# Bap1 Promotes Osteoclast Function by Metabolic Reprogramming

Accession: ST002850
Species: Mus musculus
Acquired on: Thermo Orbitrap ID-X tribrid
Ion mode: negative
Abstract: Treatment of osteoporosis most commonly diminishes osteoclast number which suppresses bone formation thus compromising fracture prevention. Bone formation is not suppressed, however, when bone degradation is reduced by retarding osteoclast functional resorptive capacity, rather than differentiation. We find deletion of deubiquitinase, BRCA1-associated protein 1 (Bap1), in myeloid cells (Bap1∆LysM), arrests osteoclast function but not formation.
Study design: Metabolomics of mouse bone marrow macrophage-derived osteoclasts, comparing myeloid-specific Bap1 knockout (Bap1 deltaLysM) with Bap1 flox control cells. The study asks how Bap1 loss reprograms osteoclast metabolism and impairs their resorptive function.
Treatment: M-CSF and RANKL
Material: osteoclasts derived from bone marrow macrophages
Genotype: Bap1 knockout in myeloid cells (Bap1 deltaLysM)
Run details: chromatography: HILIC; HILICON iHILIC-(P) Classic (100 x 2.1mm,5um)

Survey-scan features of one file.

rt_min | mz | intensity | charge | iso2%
5.97 | 197.022 | 1.3e5 | 1 | -
5.97 | 242.080 | 4.4e4 | 1 | -
6.03 | 94.981 | 5.1e5 | - | -
6.03 | 112.986 | 5.2e4 | - | -
6.03 | 96.970 | 5.1e4 | - | -
6.09 | 132.030 | 2.4e6 | 1 | 1
6.09 | 174.041 | 7.6e5 | 1 | 1
6.09 | 117.019 | 1.4e5 | 1 | -
6.12 | 133.033 | 1.2e5 | 1 | -
6.15 | 145.062 | 9.6e5 | 1 | 1
6.15 | 662.102 | 6.3e5 | 1 | 2
6.15 | 131.046 | 1.0e5 | 1 | 2
6.15 | 280.050 | 9.9e4 | 1 | 3
6.15 | 127.051 | 7.2e4 | 1 | -
6.15 | 540.055 | 4.5e4 | 1 | -
6.18 | 112.040 | 2.3e5 | 1 | -
6.21 | 132.030 | 1.7e6 | - | -
6.21 | 190.018 | 1.9e5 | 1 | 5
6.24 | 341.109 | 2.8e5 | 1 | 1
6.24 | 171.006 | 1.1e5 | 1 | 3
6.24 | 154.027 | 6.5e4 | - | -
6.27 | 94.981 | 3.9e5 | - | -
6.27 | 112.040 | 2.4e5 | 1 | -
6.30 | 96.970 | 1.0e5 | - | -
6.33 | 74.025 | 1.4e5 | 1 | -
6.33 | 147.030 | 4.6e4 | 1 | 4
6.36 | 323.028 | 1.8e6 | 1 | 1
6.36 | 244.059 | 1.8e5 | 1 | -
6.36 | 74.025 | 1.6e5 | 1 | -
6.36 | 88.040 | 1.1e5 | - | -
6.36 | 104.035 | 9.2e4 | 1 | -
6.36 | 163.025 | 6.0e4 | 1 | 2
6.36 | 182.059 | 4.8e4 | 1 | -
6.39 | 94.981 | 4.2e5 | - | -
6.39 | 147.030 | 1.9e5 | 1 | 1
6.39 | 128.035 | 5.1e4 | - | -
6.39 | 323.024 | 4.4e4 | - | -
6.42 | 145.014 | 1.7e5 | 1 | 1
6.42 | 214.048 | 1.4e5 | - | -
6.48 | 94.981 | 3.6e5 | - | -
6.51 | 214.048 | 1.6e6 | 1 | 1
6.54 | 96.970 | 9.7e5 | - | -
6.54 | 78.959 | 1.9e5 | - | -
6.54 | 258.038 | 7.5e4 | 1 | -
6.60 | 96.970 | 3.8e6 | 1 | 1
6.66 | 96.970 | 5.7e6 | 1 | 1
6.66 | 194.946 | 2.5e6 | 1 | 1
6.66 | 292.923 | 1.3e6 | 1 | 1
6.66 | 78.959 | 9.4e5 | - | -
6.66 | 176.936 | 6.8e5 | - | -
6.69 | 96.970 | 5.0e6 | 1 | 1
6.69 | 390.900 | 9.5e4 | - | -
6.72 | 96.970 | 4.3e6 | 1 | 1
6.75 | 133.014 | 1.1e5 | - | -
6.75 | 302.534 | 4.5e4 | 1 | -
6.78 | 606.074 | 2.8e5 | 1 | 3
6.81 | 94.981 | 2.0e5 | - | -
6.84 | 140.012 | 5.9e5 | 1 | 1
6.84 | 124.007 | 8.6e4 | 1 | -
6.87 | 179.056 | 1.6e5 | 1 | 1
6.87 | 237.989 | 1.0e5 | - | -
6.90 | 133.014 | 1.0e6 | 1 | 1
6.90 | 140.012 | 8.1e5 | 1 | 1
6.90 | 613.139 | 7.7e5 | 1 | 2
6.90 | 333.059 | 6.5e4 | 1 | -
6.90 | 115.004 | 6.2e4 | 1 | -
6.96 | 133.014 | 7.8e5 | - | -
6.96 | 322.045 | 3.3e5 | 1 | 1
7.05 | 426.022 | 1.5e6 | 1 | 1
7.05 | 94.981 | 3.1e5 | - | -
7.05 | 78.959 | 1.6e5 | - | -
7.05 | 346.056 | 5.8e4 | 1 | -
7.05 | 266.034 | 4.2e4 | 1 | 3
7.05 | 134.047 | 4.0e4 | - | -
7.08 | 255.233 | 2.0e5 | - | -
7.12 | 96.970 | 2.8e5 | - | -
7.12 | 91.022 | 1.1e5 | - | -
7.12 | 128.035 | 4.3e4 | 1 | -
7.18 | 96.970 | 2.6e5 | - | -
7.27 | 91.022 | 1.1e5 | - | -
7.27 | 445.053 | 9.9e4 | 1 | -
7.30 | 94.981 | 3.0e5 | - | -
7.30 | 259.023 | 8.1e4 | 1 | -
7.40 | 565.047 | 7.7e5 | 1 | 2
7.40 | 134.047 | 6.9e4 | 1 | 1
7.40 | 112.986 | 4.5e4 | - | -
7.46 | 362.050 | 9.4e5 | 1 | 1
7.46 | 91.022 | 1.1e5 | - | -
7.53 | 94.981 | 2.6e5 | - | -
7.53 | 173.009 | 2.1e5 | 1 | 1
7.59 | 94.981 | 2.7e5 | - | -
7.59 | 96.960 | 1.2e5 | - | -
7.62 | 259.023 | 1.3e5 | 1 | -
7.62 | 425.081 | 4.2e4 | - | -
7.65 | 402.995 | 2.5e5 | 1 | 1
7.65 | 88.988 | 2.1e5 | 1 | 1
7.65 | 209.030 | 9.6e4 | 1 | -
7.68 | 96.960 | 1.1e5 | - | -
7.68 | 313.004 | 9.7e4 | 1 | 2
7.75 | 88.988 | 3.8e5 | 1 | 1
